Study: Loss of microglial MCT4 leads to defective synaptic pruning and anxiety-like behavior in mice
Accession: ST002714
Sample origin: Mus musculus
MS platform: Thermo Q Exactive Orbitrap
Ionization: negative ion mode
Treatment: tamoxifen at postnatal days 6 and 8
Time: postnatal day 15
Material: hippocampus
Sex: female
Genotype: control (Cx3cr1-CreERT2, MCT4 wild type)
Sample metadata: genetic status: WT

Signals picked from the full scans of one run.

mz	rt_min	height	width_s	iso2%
173.057	2.18	4.5e3	14	-
137.993	2.18	4.4e3	5	-
269.212	2.18	1.2e4	3	-
93.027	2.18	9.1e3	11	-
228.088	2.18	5.7e3	20	-
148.038	2.18	4.6e3	7	-
215.068	2.18	4.6e3	13	-
110.043	2.18	4.1e3	6	-
122.054	2.18	3.6e3	5	-
180.040	2.18	3.4e3	3	-
455.267	2.19	1.6e4	31	-
174.077	2.19	1.5e4	15	-
119.060	2.19	9.3e3	23	-
266.116	2.19	6.2e3	21	-
421.299	2.19	5.7e3	11	-
129.044	2.19	5.0e3	6	-
238.084	2.19	5.0e3	8	-
407.283	2.19	4.9e3	4	-
312.172	2.19	4.1e3	4	-
106.003	2.20	2.6e4	12	-
79.016	2.20	1.7e4	11	-
107.995	2.20	1.4e4	13	-
105.032	2.20	1.0e4	12	-
114.008	2.20	9.8e3	4	-
129.019	2.20	8.3e3	19	-
135.038	2.20	6.2e3	16	-
176.020	2.20	6.0e3	6	-
115.029	2.20	5.9e3	12	-
169.026	2.20	5.0e3	7	-
181.036	2.20	3.8e3	5	-
162.049	2.20	3.5e3	3	-
175.098	2.20	3.3e3	7	-
65.013	2.21	5.7e4	13	-
145.014	2.21	5.6e4	13	-
80.000	2.21	5.6e4	11	-
103.016	2.21	4.7e4	8	-
89.013	2.21	3.5e4	11	-
109.003	2.21	3.3e4	11	-
136.014	2.21	3.1e4	11	-
123.019	2.21	2.7e4	11	-
98.011	2.21	2.0e4	10	-
132.038	2.21	1.4e4	14	-
211.073	2.21	1.3e4	14	-
202.072	2.21	1.2e4	15	-
104.011	2.21	1.2e4	14	-
148.025	2.21	1.1e4	11	-
169.038	2.21	9.1e3	6	-
128.024	2.21	9.0e3	12	-
202.036	2.21	8.6e3	15	-
227.068	2.21	8.2e3	15	-
119.047	2.21	8.1e3	15	-
109.014	2.21	6.8e3	11	-
125.017	2.21	5.4e3	11	-
214.109	2.21	3.9e3	14	-
143.035	2.22	5.0e4	11	-
170.046	2.22	4.6e4	11	-
119.024	2.22	4.1e4	11	-
128.011	2.22	2.7e4	7	-
121.027	2.22	2.2e4	11	-
140.024	2.22	2.0e4	3	-
144.043	2.22	1.8e4	11	-
169.014	2.22	1.5e4	5	-
786.507	2.22	1.5e4	3	-
197.057	2.22	1.5e4	14	-
129.032	2.22	1.4e4	7	-
154.027	2.22	1.2e4	2	-
195.041	2.22	1.2e4	10	-
181.051	2.22	1.1e4	14	-
155.022	2.22	8.6e3	12	-
158.054	2.22	7.6e3	12	-
156.019	2.22	7.1e3	12	-
199.061	2.22	6.5e3	36	-
142.023	2.22	6.2e3	12	-
149.034	2.22	6.1e3	11	-
201.052	2.22	5.9e3	11	-
156.007	2.22	5.2e3	7	-
297.243	2.23	2.5e4	3	-
185.154	2.23	1.8e4	3	-
389.253	2.23	4.9e3	10	-
149.993	2.23	4.5e3	6	-
165.040	2.24	9.2e4	2	-
149.009	2.24	1.6e4	5	-
164.082	2.24	5.5e3	14	-
156.055	2.24	1.6e4	14	-
177.077	2.24	1.4e4	20	-
134.035	2.25	9.9e4	13	-
157.051	2.25	9.1e4	14	-
118.040	2.25	8.5e4	14	-
124.050	2.25	7.2e4	15	-
159.030	2.25	7.1e4	11	-
171.066	2.25	5.4e4	15	-
161.046	2.25	5.0e4	13	-
155.035	2.25	4.8e4	11	-
144.019	2.25	4.7e4	6	-
136.050	2.25	4.2e4	15	-
174.041	2.25	3.9e4	11	-
142.015	2.25	3.9e4	11	-
146.035	2.25	3.9e4	11	-
158.046	2.25	3.7e4	13	-
156.030	2.25	3.6e4	13	-
149.046	2.25	3.4e4	14	-
142.040	2.25	3.0e4	14	-
146.046	2.25	2.9e4	11	-
182.046	2.25	2.9e4	11	-
184.062	2.25	2.9e4	14	-
130.027	2.25	2.9e4	11	-
163.025	2.25	2.7e4	11	-
168.030	2.25	2.6e4	5	-
171.030	2.25	2.5e4	11	-
158.035	2.25	2.4e4	11	-
146.071	2.25	2.3e4	23	-
172.025	2.25	2.2e4	11	-
128.011	2.25	2.2e4	2	-
169.051	2.25	2.1e4	11	-
188.057	2.25	2.1e4	11	-
175.061	2.25	2.1e4	17	-
198.041	2.25	2.0e4	3	-
157.014	2.25	2.0e4	3	-
133.039	2.25	1.9e4	11	-
148.014	2.25	1.9e4	11	-
175.025	2.25	1.8e4	11	-
225.089	2.25	1.8e4	28	-
196.062	2.25	1.8e4	14	-
144.030	2.25	1.8e4	12	-
184.025	2.25	1.7e4	11	-
160.050	2.25	1.7e4	14	-
160.062	2.25	1.7e4	19	-
132.030	2.25	1.6e4	11	-
162.041	2.25	1.6e4	11	-
185.046	2.25	1.5e4	11	-
160.025	2.25	1.5e4	13	-
183.067	2.25	1.5e4	14	-
158.010	2.25	1.5e4	11	-
167.035	2.25	1.4e4	5	-
183.030	2.25	1.3e4	11	-
164.045	2.25	1.3e4	13	-
183.041	2.25	1.3e4	10	-
190.036	2.25	1.3e4	5	-
177.041	2.25	1.3e4	11	-
189.041	2.25	1.3e4	13	-
210.078	2.25	1.3e4	14	-
213.052	2.25	1.2e4	13	-
209.057	2.25	1.2e4	10	-
137.045	2.25	1.2e4	13	-
212.057	2.25	1.2e4	3	-
132.006	2.25	1.2e4	11	-
194.046	2.25	1.0e4	12	-
214.073	2.25	1.0e4	11	-
223.073	2.25	9.6e3	15	-
123.006	2.25	9.5e3	13	-
199.037	2.25	9.1e3	7	-
225.052	2.25	8.8e3	15	-
152.045	2.25	8.8e3	14	-
187.025	2.25	8.8e3	15	-
207.042	2.25	8.7e3	12	-
120.043	2.25	8.5e3	17	-
160.038	2.25	8.3e3	13	-
197.046	2.25	8.0e3	13	-
81.044	2.25	8.0e3	21	-
210.041	2.25	7.8e3	13	-
221.057	2.25	7.6e3	9	-
170.010	2.25	7.6e3	15	-
178.061	2.25	7.4e3	28	-
145.998	2.25	7.4e3	13	-
170.035	2.25	7.4e3	9	-
136.998	2.25	7.4e3	12	-
191.056	2.25	7.3e3	21	-
172.038	2.25	7.1e3	11	-
204.052	2.25	7.0e3	15	-
200.020	2.25	6.9e3	9	-
208.062	2.25	6.7e3	16	-
179.056	2.25	6.6e3	15	-
216.052	2.25	6.5e3	13	-
229.084	2.25	6.4e3	12	-
100.002	2.25	6.4e3	15	-
154.040	2.25	6.4e3	23	-
243.100	2.25	6.3e3	20	-
176.045	2.25	6.3e3	12	-
236.068	2.25	6.0e3	6	-
378.303	2.25	5.9e3	12	-
195.067	2.25	5.8e3	9	-
174.066	2.25	5.6e3	15	-
240.100	2.25	5.4e3	17	-
139.014	2.25	5.1e3	12	-
160.070	2.25	4.9e3	13	-
170.022	2.25	4.9e3	4	-
148.070	2.25	4.6e3	8	-
235.073	2.25	4.3e3	5	-
193.072	2.25	4.3e3	12	-
230.104	2.25	4.0e3	3	-
117.019	2.26	9.4e4	11	-
118.003	2.26	9.0e4	11	-
104.024	2.26	7.8e4	11	-
97.003	2.26	6.5e4	10	-
94.003	2.26	6.3e4	11	-
132.019	2.26	6.0e4	11	-
107.024	2.26	5.8e4	11	-
133.014	2.26	5.4e4	11	-
107.011	2.26	4.6e4	11	-
123.030	2.26	4.6e4	11	-
